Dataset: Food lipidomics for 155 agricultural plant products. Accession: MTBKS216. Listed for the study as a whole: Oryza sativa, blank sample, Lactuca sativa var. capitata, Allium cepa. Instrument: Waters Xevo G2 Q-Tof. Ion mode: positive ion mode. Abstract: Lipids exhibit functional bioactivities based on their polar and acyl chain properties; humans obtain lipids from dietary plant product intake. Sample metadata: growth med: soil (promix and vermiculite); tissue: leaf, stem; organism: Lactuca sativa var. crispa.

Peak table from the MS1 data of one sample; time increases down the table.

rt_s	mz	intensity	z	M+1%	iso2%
502	633.642	6.5e2	1	45	-
502	968.852	3.7e2	-	-	-
502	920.711	3.2e2	-	-	-
503	149.025	7.9e2	-	-	-
503	895.543	4.2e2	-	-	-
503	167.030	4.2e2	-	-	-
504	190.960	9.2e2	-	-	-
504	695.465	6.4e2	-	-	-
504	891.046	3.4e2	-	-	-
504	926.820	1.2e3	-	-	-
504	984.863	6.7e2	1	93	-
504	410.379	3.2e2	-	-	-
505	871.567	1.5e3	-	-	-
505	887.791	7.8e2	-	-	-
505	825.753	5.5e2	-	-	-
505	850.773	4.7e2	-	-	-
505	1085.742	6.1e2	-	-	-
505	928.833	3.7e2	-	-	-
505	648.668	3.7e2	-	-	-
506	714.509	1.4e3	-	-	-
506	712.494	1.3e3	-	-	-
506	1086.744	9.3e2	-	-	-
506	811.752	6.2e2	-	-	-
506	824.745	5.7e2	-	-	-
506	1022.887	5.0e2	-	-	-
506	241.202	3.9e2	-	-	-
506	1035.886	1.5e3	1	92	52
506	750.625	9.0e2	1	34	-
506	785.541	7.3e2	-	-	-
506	939.837	5.2e2	-	-	-
506	1203.334	4.7e2	-	-	-
506	823.756	1.6e3	-	-	-
506	886.784	1.6e3	-	-	-
506	860.763	7.3e2	1	79	-
506	1203.348	4.6e2	-	-	-
506	756.551	4.4e2	-	-	-
506	780.567	4.0e2	-	-	-
506	125.106	3.6e2	-	-	-
506	322.268	3.6e2	-	-	-
506	887.799	9.6e2	-	-	-
